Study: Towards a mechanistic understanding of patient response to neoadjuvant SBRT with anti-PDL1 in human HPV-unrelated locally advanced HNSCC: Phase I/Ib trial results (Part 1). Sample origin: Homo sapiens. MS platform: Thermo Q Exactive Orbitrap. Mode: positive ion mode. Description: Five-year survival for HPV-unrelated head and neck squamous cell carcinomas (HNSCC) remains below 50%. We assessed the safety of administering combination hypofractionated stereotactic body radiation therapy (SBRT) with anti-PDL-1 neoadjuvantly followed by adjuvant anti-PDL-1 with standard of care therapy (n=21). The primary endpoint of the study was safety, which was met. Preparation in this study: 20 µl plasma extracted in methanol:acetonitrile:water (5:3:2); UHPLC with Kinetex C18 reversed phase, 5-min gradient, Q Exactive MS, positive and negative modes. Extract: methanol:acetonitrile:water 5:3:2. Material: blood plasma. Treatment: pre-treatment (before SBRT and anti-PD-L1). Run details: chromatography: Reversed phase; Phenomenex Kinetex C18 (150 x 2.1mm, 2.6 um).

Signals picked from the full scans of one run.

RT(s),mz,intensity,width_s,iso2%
104,143.073,2.5e5,1,-
104,389.111,2.5e5,52,-
104,284.206,2.4e5,1,-
104,130.065,2.4e5,2,-
104,550.099,2.4e5,2,-
104,173.130,2.3e5,1,-
104,95.086,2.3e5,1,-
104,178.084,2.1e5,16,-
104,355.069,1.9e5,19,-
104,109.102,1.9e5,2,-
104,629.194,1.8e5,58,-
104,117.057,1.8e5,1,-
104,316.175,1.7e5,1,-
104,170.060,1.7e5,2,-
104,219.122,1.7e5,20,-
104,69.046,1.7e5,6,-
104,115.055,1.4e5,1,-
104,95.044,1.4e5,6,-
104,629.104,1.2e5,6,-
104,299.061,9.9e4,49,-
104,100.113,9.3e4,5,-
104,702.212,9.2e4,5,64
104,584.204,8.3e4,5,-
104,203.091,8.0e4,2,-
104,208.039,7.7e4,5,-
104,351.012,7.5e4,5,-
104,91.055,6.8e4,1,-
104,271.226,6.6e4,66,-
104,150.128,6.5e4,3,-
104,557.173,6.5e4,6,-
104,136.112,6.3e4,2,-
104,99.081,6.2e4,3,-
104,149.071,6.2e4,7,-
104,150.055,5.9e4,3,-
104,203.081,5.8e4,2,-
104,249.054,5.6e4,2,-
104,151.075,5.3e4,65,-
104,538.148,5.3e4,4,-
104,145.061,5.2e4,8,-
104,268.978,5.2e4,5,-
104,209.053,4.7e4,5,-
104,207.032,4.7e4,3,-
104,180.102,3.8e4,5,-
104,299.258,3.3e4,63,-
104,72.045,9.5e4,15,-
104,225.043,5.6e4,64,-
104,162.076,4.1e4,37,-
104,283.175,2.4e5,2,-
104,295.128,2.4e5,1,-
104,158.117,2.4e5,2,-
104,178.134,2.1e5,1,-
104,314.180,1.1e5,2,-
104,328.232,9.4e4,2,-
104,244.154,9.4e4,2,-
104,111.541,7.9e4,6,-
104,130.069,5.6e4,6,-
104,168.077,4.8e4,41,-
105,628.194,2.9e5,66,-
105,192.105,2.8e5,2,-
105,175.079,2.0e5,1,-
105,143.081,1.5e5,7,-
105,237.096,1.5e5,10,-
105,656.225,1.3e5,5,-
105,349.017,1.2e5,9,-
105,327.201,1.0e5,2,-
105,174.112,9.5e4,2,-
105,262.037,8.2e4,1,-
105,195.993,8.1e4,8,-
105,167.106,7.9e4,5,-
105,73.533,7.0e4,6,-
105,89.060,6.4e4,67,-
105,94.547,6.0e4,6,-
105,185.056,5.6e4,9,-
105,75.101,4.8e4,15,-
105,447.116,4.2e4,2,-
105,164.070,3.6e4,4,-
105,217.082,3.0e5,11,-
105,97.992,1.7e5,6,-
105,358.207,1.7e5,1,-
105,263.139,1.3e5,2,-
105,112.018,1.1e5,6,-
105,332.206,1.1e5,5,-
105,127.050,1.1e5,9,-
105,94.546,1.0e5,6,-
105,167.998,9.5e4,6,-
105,194.118,9.4e4,2,-
105,135.102,9.2e4,3,-
105,464.130,9.1e4,66,-
105,145.097,9.0e4,7,-
105,158.096,8.8e4,2,-
105,144.982,8.5e4,4,-
105,139.087,8.2e4,3,-
105,509.189,7.8e4,6,-
105,199.180,6.9e4,26,-
105,143.107,6.8e4,4,-
105,373.015,6.7e4,9,-
105,157.122,5.9e4,16,-
105,103.059,5.8e4,18,-
105,185.117,5.4e4,2,-
105,175.012,5.3e4,5,-
105,141.066,5.2e4,2,-
105,125.038,5.1e4,5,-
105,180.044,3.9e4,2,-
105,85.066,3.5e4,3,-
105,432.280,2.1e5,2,-
105,183.101,7.5e4,6,-
105,175.053,7.5e4,1,-
106,130.159,2.7e5,2,-
106,280.154,2.3e5,2,-
106,153.127,2.1e5,2,-
106,181.061,1.5e5,1,-
106,132.044,1.3e5,2,-
106,159.083,1.3e5,3,-
106,258.170,8.6e4,1,-
106,135.117,5.7e4,2,-
106,89.507,4.9e4,6,-
106,111.519,4.9e4,2,-
106,151.112,4.5e4,10,-
106,80.050,1.6e5,15,-
106,114.128,1.4e5,1,-
106,824.249,1.3e5,1,-
106,190.050,8.3e4,2,-
106,82.066,7.8e4,5,-
106,190.090,1.3e5,2,-
107,197.128,2.3e5,2,-
107,340.259,1.1e5,1,-
107,241.203,2.0e5,1,-
107,171.138,1.5e5,2,-
107,85.085,1.1e5,4,-
107,260.185,2.9e5,1,-
107,829.943,1.4e5,2,-
108,118.065,2.1e5,2,-
108,737.393,1.9e5,1,-
108,105.034,1.7e5,1,-
108,366.139,2.8e5,2,-
108,292.102,2.4e5,3,-
108,204.087,1.5e5,3,-
108,657.232,1.2e5,1,-
110,966.608,2.0e5,2,-
110,204.105,1.8e5,2,-
110,176.055,8.5e4,4,-
110,966.383,2.0e5,1,-
110,185.165,1.5e5,2,-
110,329.030,1.3e5,4,-
110,167.998,1.1e5,4,-
110,367.991,1.1e5,4,-
110,179.091,1.1e5,3,-
110,299.149,1.0e5,2,-
110,154.990,1.0e5,4,-
110,129.055,9.6e4,8,-
110,112.018,9.3e4,8,-
110,169.122,8.7e4,5,-
110,296.105,8.5e4,3,-
110,172.133,2.9e5,3,-
110,378.041,2.1e5,8,-
110,109.102,2.0e5,2,-
110,227.154,1.9e5,2,-
110,223.988,1.8e5,11,-
110,279.159,1.7e5,11,-
110,342.014,1.6e5,5,-
110,97.992,1.4e5,4,-
110,556.173,1.3e5,5,-
110,165.031,1.3e5,8,-
110,123.049,1.1e5,4,-
110,135.080,1.1e5,2,-
110,109.522,1.0e5,8,-
110,151.035,1.0e5,4,-
110,95.044,1.0e5,5,-
110,257.168,9.5e4,2,-
110,480.157,9.2e4,5,-
110,125.071,8.8e4,7,-
110,195.993,8.6e4,6,-
110,125.986,8.2e4,3,-
110,175.071,7.3e4,5,-
110,369.024,7.1e4,5,-
110,156.991,6.9e4,5,-
110,123.081,6.8e4,4,-
110,365.232,6.7e4,3,-
111,271.165,2.7e5,3,-
111,111.021,2.5e5,9,-
111,251.185,1.7e5,2,-
111,629.195,1.6e5,8,-
111,304.175,1.5e5,8,-
111,82.638,1.4e5,4,-
111,116.107,1.2e5,4,-
111,75.056,1.0e5,9,-
111,94.546,1.0e5,4,-
111,371.327,8.8e4,3,-
111,171.076,8.3e4,9,-
111,153.091,7.6e4,3,-
111,85.067,7.4e4,3,-
111,180.044,7.3e4,4,-
111,104.071,7.3e4,9,-
111,166.086,6.9e4,9,-
111,131.053,6.6e4,9,-
111,94.547,6.5e4,3,-
111,95.086,5.8e4,4,-
111,164.067,1.5e5,5,-
111,355.069,1.4e5,8,-
111,373.097,1.4e5,4,-
